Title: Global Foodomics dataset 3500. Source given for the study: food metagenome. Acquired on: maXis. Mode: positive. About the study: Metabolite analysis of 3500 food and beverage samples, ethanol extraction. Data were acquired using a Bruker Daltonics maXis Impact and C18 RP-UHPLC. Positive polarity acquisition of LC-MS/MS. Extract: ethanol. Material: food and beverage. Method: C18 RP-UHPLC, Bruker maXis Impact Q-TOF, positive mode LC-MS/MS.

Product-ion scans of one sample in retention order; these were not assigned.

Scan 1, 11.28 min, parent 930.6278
[200.1260,35],
[417.2513,32],
[475.2942,35],
[533.3309,35],
[707.4813,40],
[766.5086,35],
[853.0601,31],
[928.1458,43],
[928.6630,42],
[930.6279,999]

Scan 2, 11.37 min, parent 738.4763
[309.2829,234],
[310.2858,100],
[437.2391,33],
[569.3220,76],
[735.4918,36],
[736.8098,34],
[738.4734,999]

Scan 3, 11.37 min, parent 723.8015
[309.2825,227],
[310.2863,45],
[481.2635,36],
[720.9736,38],
[723.7973,999]

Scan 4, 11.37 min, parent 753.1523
[309.2834,308],
[310.2900,63],
[525.3776,35],
[694.1146,36],
[738.4863,34],
[750.5015,30],
[753.1524,999]

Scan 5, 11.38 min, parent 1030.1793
[89.0607,19],
[133.0868,35],
[309.2837,345],
[310.2856,64],
[942.1223,34],
[942.6216,29],
[943.1360,22],
[1027.6962,43],
[1028.1581,31],
[1030.1775,999]

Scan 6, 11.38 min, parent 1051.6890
[309.2840,396],
[310.2870,99],
[963.6334,71],
[964.1360,121],
[964.6382,106],
[965.1349,44],
[985.6432,31],
[1049.2131,28],
[1049.7223,40],
[1051.6906,999]

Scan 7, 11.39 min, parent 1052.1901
[133.0880,28],
[309.2835,356],
[310.2868,85],
[964.1365,60],
[964.6395,59],
[965.1386,21],
[1029.6780,23],
[1049.7108,30],
[1050.1992,31],
[1052.1913,999]

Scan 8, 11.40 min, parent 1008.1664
[133.0880,35],
[309.2837,314],
[310.2872,77],
[920.1104,20],
[920.6039,24],
[1005.1829,22],
[1005.6794,33],
[1006.1957,26],
[1006.6500,17],
[1008.1630,999]

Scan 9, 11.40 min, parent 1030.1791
[133.0877,30],
[309.2832,322],
[310.2865,73],
[942.1223,20],
[942.6268,27],
[943.1297,17],
[1027.1970,22],
[1027.6948,27],
[1028.1976,26],
[1030.1777,999]

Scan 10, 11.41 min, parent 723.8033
[133.0885,27],
[261.1379,17],
[265.2573,21],
[309.2825,228],
[310.2878,48],
[685.4476,23],
[708.7933,18],
[721.4862,22],
[721.9835,18],
[723.8003,999]

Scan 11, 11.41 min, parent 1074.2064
[133.0886,31],
[309.2836,332],
[310.2863,71],
[986.1547,79],
[986.6520,75],
[987.1540,39],
[1007.6603,34],
[1008.1691,37],
[1071.7208,34],
[1074.2048,999]

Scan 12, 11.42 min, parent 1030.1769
[133.0880,23],
[309.2831,295],
[310.2862,69],
[942.1251,23],
[942.6255,20],
[1007.6595,15],
[1027.2019,21],
[1027.6987,29],
[1028.1853,17],
[1030.1777,999]

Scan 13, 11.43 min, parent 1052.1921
[309.2831,305],
[310.2886,65],
[964.1371,30],
[964.6384,30],
[985.6505,19],
[1029.6827,19],
[1049.2069,19],
[1049.7097,32],
[1050.2103,21],
[1052.1904,999]

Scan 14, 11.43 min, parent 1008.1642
[133.0885,13],
[177.1164,11],
[309.2837,247],
[310.2870,69],
[942.1242,12],
[1005.1794,13],
[1005.6766,26],
[1006.1890,18],
[1008.1647,999]

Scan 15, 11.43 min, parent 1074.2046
[133.0881,20],
[309.2836,252],
[310.2865,61],
[986.1511,34],
[986.6562,34],
[987.1582,21],
[1007.6609,27],
[1008.1622,24],
[1008.6708,21],
[1074.2047,999]

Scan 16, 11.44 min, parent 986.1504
[133.0888,15],
[309.2833,243],
[310.2873,55],
[569.3198,11],
[983.1685,15],
[983.6769,17],
[984.1719,18],
[984.6467,13],
[986.1508,999]

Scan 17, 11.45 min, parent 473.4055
[149.0982,88],
[153.0930,48],
[164.0849,227],
[165.0931,999],
[166.0966,111],
[205.1262,54],
[207.1047,723],
[208.1062,84],
[430.3866,611],
[431.3904,180]

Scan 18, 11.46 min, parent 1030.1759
[89.0614,11],
[133.0860,12],
[309.2832,243],
[310.2868,60],
[569.3220,11],
[942.6284,14],
[1027.1980,21],
[1027.6945,20],
[1028.1896,13],
[1030.1769,999]

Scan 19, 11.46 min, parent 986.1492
[133.0870,15],
[177.1154,12],
[309.2830,244],
[310.2873,49],
[311.2910,11],
[983.1641,11],
[983.6735,25],
[984.1672,14],
[986.1500,999]

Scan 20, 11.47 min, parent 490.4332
[147.0812,51],
[165.0937,320],
[166.0994,41],
[207.1039,999],
[208.1083,131],
[431.3921,45],
[473.4006,43]

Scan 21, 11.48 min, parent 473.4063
[164.0861,277],
[165.0931,999],
[166.0982,102],
[205.1260,54],
[207.1051,486],
[208.1064,74],
[430.3877,452],
[431.3904,151]

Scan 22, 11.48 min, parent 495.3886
[165.0916,46],
[207.1049,54],
[495.3899,999]

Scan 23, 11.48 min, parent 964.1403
[133.0873,10],
[309.2839,216],
[310.2873,48],
[960.1574,20],
[960.6667,39],
[961.1725,44],
[961.6663,36],
[962.1683,21],
[964.1392,999]

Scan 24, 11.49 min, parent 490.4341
[97.1013,48],
[147.0862,54],
[149.0972,88],
[165.0939,318],
[166.0968,49],
[207.1042,999],
[208.1076,148],
[431.3928,43],
[473.4075,47],
[487.3624,42]

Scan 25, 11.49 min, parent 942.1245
[133.0886,10],
[309.2836,245],
[310.2869,60],
[939.1456,10],
[939.6454,22],
[940.1402,11],
[942.1252,999]

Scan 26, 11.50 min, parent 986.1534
[133.0877,16],
[309.2841,289],
[310.2877,67],
[919.6105,17],
[920.1147,17],
[963.6350,14],
[983.1741,19],
[983.6744,24],
[984.1768,15],
[986.1531,999]

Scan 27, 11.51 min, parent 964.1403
[133.0867,11],
[265.2569,11],
[309.2841,242],
[310.2873,62],
[960.6663,17],
[961.1718,27],
[961.6676,32],
[962.1675,14],
[964.1397,999]

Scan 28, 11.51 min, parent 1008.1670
[309.2842,278],
[310.2863,58],
[920.1112,39],
[920.6137,40],
[941.6235,39],
[942.1269,41],
[942.6275,19],
[1005.1855,21],
[1005.6857,29],
[1008.1661,999]

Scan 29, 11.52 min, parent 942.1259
[133.0869,11],
[265.2568,11],
[309.2838,253],
[310.2881,56],
[939.1458,11],
[939.6470,17],
[942.1263,999]

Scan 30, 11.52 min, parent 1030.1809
[309.2838,278],
[310.2874,63],
[941.6249,32],
[942.1249,96],
[942.6283,111],
[943.1295,43],
[963.6360,61],
[964.1388,64],
[964.6411,34],
[1030.1791,999]

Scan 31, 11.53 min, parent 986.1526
[133.0883,18],
[309.2842,265],
[310.2872,60],
[898.1031,27],
[898.6020,32],
[919.6128,33],
[920.1115,34],
[920.6130,20],
[983.6721,23],
[986.1537,999]

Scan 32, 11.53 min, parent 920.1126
[265.2574,15],
[309.2842,233],
[310.2877,59],
[917.6346,13],
[920.1127,999]

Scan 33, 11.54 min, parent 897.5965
[265.2567,18],
[309.2841,267],
[310.2880,55],
[895.1191,11],
[897.5973,999]

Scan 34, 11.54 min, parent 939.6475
[133.0875,42],
[265.2568,48],
[309.2840,999],
[310.2881,210],
[854.0773,46],
[939.6486,57]

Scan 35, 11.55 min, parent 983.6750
[133.0881,84],
[309.2839,999],
[310.2871,232],
[897.5972,352],
[898.0978,434],
[898.6002,256],
[899.1053,102],
[919.6107,132],
[920.1115,118],
[983.6723,76]

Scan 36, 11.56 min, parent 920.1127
[133.0870,10],
[265.2578,18],
[309.2842,233],
[310.2874,55],
[481.2719,10],
[897.5935,11],
[917.6347,17],
[920.1125,999]

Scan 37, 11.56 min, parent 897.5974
[265.2581,15],
[309.2839,259],
[310.2875,56],
[897.5971,999]

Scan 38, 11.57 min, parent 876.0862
[133.0881,11],
[265.2581,15],
[309.2844,252],
[310.2874,50],
[873.1047,13],
[873.5999,13],
[876.0858,999]

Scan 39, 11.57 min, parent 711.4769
[307.2683,82],
[308.2716,15],
[309.2852,123],
[310.2863,32],
[640.5060,25],
[708.7928,75],
[709.1252,106],
[709.4639,91],
[709.7945,42],
[711.4772,999]

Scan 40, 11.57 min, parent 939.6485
[133.0879,49],
[309.2842,999],
[310.2876,183],
[525.2972,44],
[853.5729,178],
[854.0707,162],
[854.5751,99],
[855.0784,44],
[875.5861,69],
[876.0832,68]

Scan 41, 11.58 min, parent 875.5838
[265.2577,20],
[309.2841,260],
[310.2866,59],
[873.1006,12],
[873.6071,11],
[875.5845,999]

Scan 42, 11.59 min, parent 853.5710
[265.2574,20],
[309.2846,238],
[310.2873,54],
[797.1827,14],
[797.5127,10],
[853.5703,999]

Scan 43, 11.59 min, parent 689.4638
[83.0911,7],
[123.1167,8],
[263.2432,9],
[307.2660,29],
[308.2690,17],
[309.2842,98],
[310.2880,14],
[686.4691,9],
[687.4457,7],
[689.4636,999]

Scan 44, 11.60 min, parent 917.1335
[133.0870,65],
[265.2569,48],
[309.2845,999],
[310.2887,239],
[481.2710,56],
[831.5580,194],
[832.0635,138],
[832.5654,84],
[853.5687,72],
[854.0743,81]

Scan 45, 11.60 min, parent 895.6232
[133.0890,46],
[265.2572,68],
[309.2838,999],
[310.2881,222],
[809.5432,51],
[810.0480,42],
[831.5563,42],
[832.0576,45]

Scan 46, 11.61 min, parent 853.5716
[265.2571,12],
[309.2840,255],
[310.2881,59],
[797.1761,10],
[853.5711,999]

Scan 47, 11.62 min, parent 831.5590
[121.1014,10],
[135.1188,13],
[265.2582,14],
[309.2841,213],
[310.2862,53],
[349.1865,9],
[811.8489,11],
[831.5579,999]

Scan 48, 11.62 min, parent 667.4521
[307.2671,18],
[309.2832,62],
[310.2943,10],
[467.3238,12],
[664.7733,11],
[665.0957,11],
[667.4517,999]

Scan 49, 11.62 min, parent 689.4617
[307.2715,73],
[308.2696,25],
[309.2843,196],
[310.2856,33],
[667.4685,27],
[686.4573,56],
[689.4625,999]

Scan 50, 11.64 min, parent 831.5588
[265.2577,20],
[309.2848,197],
[310.2900,45],
[812.2048,8],
[829.5601,8],
[831.5577,999]

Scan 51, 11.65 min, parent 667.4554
[309.2851,41],
[310.2910,17],
[389.2650,16],
[409.2646,14],
[438.3003,18],
[447.3034,31],
[496.3351,16],
[496.8295,15],
[665.4358,28],
[667.4575,999]

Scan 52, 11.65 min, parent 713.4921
[307.2654,59],
[309.2818,157],
[310.2860,41],
[711.4789,395],
[711.9759,322],
[713.4936,999]

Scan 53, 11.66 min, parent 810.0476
[265.2561,22],
[309.2846,201],
[310.2875,60],
[311.2992,10],
[752.8112,13],
[753.1501,31],
[753.4933,23],
[753.8265,14],
[806.5926,18],
[810.0452,999]

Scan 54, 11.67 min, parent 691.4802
[95.0879,14],
[265.2556,14],
[307.2711,49],
[308.2729,17],
[309.2850,92],
[310.2902,34],
[667.4720,16],
[689.4651,201],
[689.9716,133],
[691.4814,999]

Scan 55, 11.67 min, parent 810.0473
[265.2570,30],
[266.2586,15],
[309.2848,178],
[310.2856,32],
[753.1525,23],
[753.4853,20],
[767.4858,15],
[807.5365,25],
[808.5405,17],
[810.0477,999]

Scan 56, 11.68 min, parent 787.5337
[309.2834,235],
[310.2894,27],
[767.5029,31],
[767.8280,39],
[768.5040,31],
[785.5157,36],
[787.5323,999]

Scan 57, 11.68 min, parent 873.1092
[309.2847,999],
[310.2905,176],
[437.2487,48],
[787.5342,180],
[788.0359,229],
[788.5396,106],
[809.5413,127],
[810.0547,114],
[810.5484,47],
[832.0524,45]

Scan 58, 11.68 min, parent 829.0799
[133.0880,51],
[265.2570,108],
[309.2837,999],
[310.2849,259],
[811.5289,81],
[812.1985,73],
[826.2048,142],
[826.5333,144],
[826.8710,149],
[827.2036,125]

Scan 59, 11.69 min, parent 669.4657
[307.2670,39],
[309.2857,74],
[666.7815,184],
[667.1125,166],
[667.4594,662],
[667.7978,640],
[667.9498,116],
[669.4669,999]

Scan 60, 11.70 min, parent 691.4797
[307.2711,43],
[309.2865,125],
[310.2868,42],
[667.4574,50],
[667.8022,45],
[668.1326,44],
[689.4592,218],
[689.9730,123],
[691.4802,999]

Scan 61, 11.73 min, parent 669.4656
[309.2789,40],
[666.7828,255],
[667.1176,334],
[667.4634,999],
[667.7984,862],
[667.9520,106],
[669.4664,754]

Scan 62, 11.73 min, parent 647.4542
[264.2786,22],
[309.2866,46],
[310.2881,19],
[577.4583,35],
[645.4412,150],
[645.9364,54],
[647.4529,999]

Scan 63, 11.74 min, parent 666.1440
[307.2665,516],
[309.2845,999],
[438.2947,704],
[467.3174,463],
[496.3518,336],
[505.3362,340],
[563.3884,467],
[621.4290,753]

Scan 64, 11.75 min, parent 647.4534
[309.2860,50],
[577.4518,39],
[645.4432,64],
[645.9360,42],
[647.4551,999]

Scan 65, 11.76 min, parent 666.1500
[186.1233,193],
[309.2874,269],
[439.2190,375],
[495.2764,999],
[496.2791,271],
[551.3325,639],
[552.3375,256],
[607.4012,426],
[608.4085,281],
[663.4617,203]

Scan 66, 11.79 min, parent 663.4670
[439.2121,275],
[440.2169,86],
[495.2759,999],
[496.2798,307],
[551.3417,848],
[552.3449,287],
[607.4030,544],
[608.4052,229],
[609.4101,83],
[663.4698,226]

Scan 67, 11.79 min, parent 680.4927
[439.2124,148],
[495.2759,727],
[496.2807,247],
[551.3407,922],
[552.3425,387],
[607.4038,999],
[608.4060,392],
[609.4075,90],
[663.4673,702],
[664.4720,324]

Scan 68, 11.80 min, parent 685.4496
[496.2797,5],
[609.4136,5],
[685.4497,999]

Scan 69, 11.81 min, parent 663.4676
[439.2122,299],
[440.2154,72],
[495.2762,999],
[496.2801,322],
[551.3400,846],
[552.3428,251],
[607.4034,526],
[608.4080,226],
[609.4073,67],
[663.4662,168]

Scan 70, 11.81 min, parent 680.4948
[439.2123,125],
[495.2757,795],
[496.2820,245],
[551.3397,999],
[552.3450,331],
[607.4034,926],
[608.4066,405],
[609.4094,81],
[663.4663,660],
[664.4719,313]

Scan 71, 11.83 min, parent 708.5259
[439.2120,122],
[495.2763,747],
[496.2802,250],
[551.3394,959],
[552.3475,360],
[607.4034,999],
[608.4080,528],
[663.4667,843],
[664.4715,439],
[665.4767,111]

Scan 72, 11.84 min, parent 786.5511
[123.0948,169],
[124.0888,999],
[125.0878,233],
[309.2879,101],
[495.2773,88],
[551.3445,166],
[607.4080,134],
[608.4089,91],
[663.4634,92],
[782.8463,67]

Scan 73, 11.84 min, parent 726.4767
[685.4498,999],
[686.4534,500],
[687.4551,111]

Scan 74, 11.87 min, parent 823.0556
[309.2850,324],
[310.2893,81],
[820.0850,24],
[820.5815,30],
[821.0805,22],
[823.0573,999]

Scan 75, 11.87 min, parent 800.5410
[265.2621,17],
[309.2846,259],
[310.2896,71],
[745.5309,12],
[796.8466,12],
[797.1834,15],
[797.8560,15],
[798.0655,17],
[798.5668,27],
[800.5421,999]

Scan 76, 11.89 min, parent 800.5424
[265.2539,11],
[309.2856,242],
[310.2889,68],
[797.1774,12],
[797.5165,12],
[798.0596,18],
[798.5664,29],
[800.5421,999]

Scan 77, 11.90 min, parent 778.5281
[309.2858,215],
[310.2875,60],
[776.0523,19],
[776.5539,21],
[778.5286,999]

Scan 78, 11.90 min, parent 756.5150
[309.2854,214],
[310.2896,61],
[753.0323,18],
[753.1499,21],
[753.4940,23],
[754.0252,17],
[756.5146,999]

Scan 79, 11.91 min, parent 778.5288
[309.2860,249],
[310.2894,55],
[311.2971,11],
[776.0514,17],
[776.5563,17],
[778.5290,999]

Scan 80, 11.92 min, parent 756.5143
[309.2853,218],
[310.2917,46],
[311.2902,9],
[753.4831,10],
[754.5297,10],
[756.5167,999]

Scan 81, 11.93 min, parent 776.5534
[309.2858,999],
[310.2889,233],
[745.5207,47],
[774.0374,49]

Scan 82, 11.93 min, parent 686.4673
[87.0477,33],
[394.2464,45],
[409.2615,26],
[417.2460,26],
[510.3437,27],
[670.7952,37],
[671.1252,27],
[683.4552,30],
[686.4642,999]

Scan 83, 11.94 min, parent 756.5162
[309.2853,205],
[310.2903,58],
[754.0349,11],
[754.5407,10],
[756.5164,999]

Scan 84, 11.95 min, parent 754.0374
[265.2587,40],
[309.2859,999],
[310.2898,253]

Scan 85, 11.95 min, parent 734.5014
[265.2600,9],
[309.2863,212],
[310.2903,26],
[311.2930,12],
[734.5018,999]

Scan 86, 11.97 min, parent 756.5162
[109.1037,8],
[265.2596,9],
[309.2866,208],
[310.2905,56],
[754.0341,8],
[754.5453,13],
[756.5157,999]

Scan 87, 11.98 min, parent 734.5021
[309.2858,174],
[310.2899,40],
[311.2964,7],
[734.5019,999]

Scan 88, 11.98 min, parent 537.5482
[281.3005,119],
[282.2855,999],
[283.2888,179],
[299.3119,211]

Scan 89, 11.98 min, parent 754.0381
[265.2659,68],
[309.2853,999],
[310.2875,199],
[311.2913,45],
[615.4554,55],
[615.5112,414],
[616.5142,107],
[751.5164,103],
[752.0251,86]

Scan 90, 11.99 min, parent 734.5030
[309.2859,204],
[310.2894,43],
[734.5016,999]

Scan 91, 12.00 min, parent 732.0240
[309.2861,999],
[310.2899,251]

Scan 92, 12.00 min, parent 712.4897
[309.2856,143],
[310.2905,32],
[641.5250,19],
[642.5330,7],
[712.4891,999]

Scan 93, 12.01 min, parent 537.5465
[281.3023,166],
[282.2863,999],
[283.2876,196],
[299.3122,237]

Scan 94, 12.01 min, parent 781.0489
[309.2852,328],
[310.2884,71],
[615.5104,124],
[641.5238,48],
[712.4885,67],
[712.9961,56],
[778.5295,365],
[779.0294,363],
[779.5367,222],
[781.0479,999]

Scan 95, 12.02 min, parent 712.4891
[309.2856,172],
[310.2898,32],
[641.5253,38],
[642.5307,15],
[712.4893,999]

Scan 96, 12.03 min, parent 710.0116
[265.2599,54],
[309.2859,999],
[310.2917,234],
[641.5264,289],
[642.5306,130]

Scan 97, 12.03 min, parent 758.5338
[309.2855,282],
[310.2895,60],
[311.2927,21],
[393.2199,15],
[755.4758,14],
[756.0612,13],
[756.5171,249],
[757.0164,263],
[758.5325,999]

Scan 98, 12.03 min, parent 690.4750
[265.2571,8],
[309.2845,131],
[310.2902,23],
[686.8206,59],
[687.1534,132],
[687.4865,131],
[687.8226,70],
[688.1553,20],
[688.4825,10],
[690.4772,999]

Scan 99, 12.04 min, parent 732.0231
[265.2621,59],
[309.2858,999],
[310.2892,214]

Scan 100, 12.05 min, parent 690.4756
[265.2593,6],
[309.2867,134],
[310.2904,32],
[686.8121,22],
[687.1520,53],
[687.4843,73],
[687.8183,26],
[688.1567,17],
[688.4915,6],
[690.4758,999]

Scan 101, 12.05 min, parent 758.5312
[309.2863,246],
[310.2907,56],
[690.4709,22],
[690.9761,20],
[691.4839,19],
[755.4694,19],
[756.0546,16],
[756.5164,266],
[757.0179,258],
[758.5326,999]

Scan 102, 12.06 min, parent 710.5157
[309.2857,458],
[310.2874,100],
[641.5264,999],
[642.5306,410],
[643.5305,76]

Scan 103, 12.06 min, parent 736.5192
[309.2866,234],
[310.2909,58],
[734.0447,12],
[734.5043,201],
[735.0051,181],
[736.5190,999]

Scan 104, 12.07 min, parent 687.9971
[135.1195,42],
[309.2859,999],
[310.2892,261],
[311.2918,43],
[685.4501,139],
[686.1334,44],
[686.4528,117]

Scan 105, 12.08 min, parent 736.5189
[309.2856,240],
[310.2883,62],
[393.2197,10],
[734.5020,154],
[735.0042,143],
[736.5187,999]

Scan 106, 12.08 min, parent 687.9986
[265.2581,51],
[309.2861,999],
[310.2896,297],
[685.4501,225],
[686.1375,66],
[686.4637,139]

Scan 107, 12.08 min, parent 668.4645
[135.1208,5],
[265.2567,8],
[309.2865,96],
[310.2887,17],
[311.2964,5],
[665.4755,5],
[665.5508,17],
[666.5540,7],
[666.7857,6],
[668.4619,999]

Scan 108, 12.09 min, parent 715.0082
[309.2862,224],
[310.2894,39],
[311.2962,12],
[711.4427,9],
[712.4901,229],
[712.9918,214],
[713.4935,104],
[715.0073,999]

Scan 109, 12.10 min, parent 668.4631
[265.2563,6],
[309.2866,108],
[310.2900,20],
[665.5468,16],
[666.5500,9],
[668.4625,999]

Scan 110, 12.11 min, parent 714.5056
[309.2863,191],
[310.2907,49],
[311.2944,8],
[712.4887,122],
[712.9933,103],
[714.5054,999]

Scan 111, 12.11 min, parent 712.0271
[309.2862,999],
[310.2901,199],
[311.2946,40],
[641.5250,65]

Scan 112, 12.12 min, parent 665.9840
[265.2574,47],
[309.2867,999],
[310.2916,215]

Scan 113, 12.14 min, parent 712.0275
[309.2858,999],
[310.2904,268],
[641.5270,300],
[642.5301,164],
[643.5363,46]

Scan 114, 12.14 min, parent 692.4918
[265.2603,8],
[309.2864,155],
[310.2901,40],
[690.4756,121],
[690.9770,102],
[692.4925,999]

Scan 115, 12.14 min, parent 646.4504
[85.0663,6],
[95.0878,7],
[265.2523,7],
[309.2876,70],
[310.2904,18],
[643.5167,7],
[646.4495,999]

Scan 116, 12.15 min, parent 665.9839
[309.2894,999],
[310.2899,393]

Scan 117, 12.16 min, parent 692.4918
[309.2866,175],
[310.2887,39],
[690.4760,72],
[690.9775,53],
[692.4915,999]

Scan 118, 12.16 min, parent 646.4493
[309.2878,80],
[310.2917,16],
[646.4487,999]
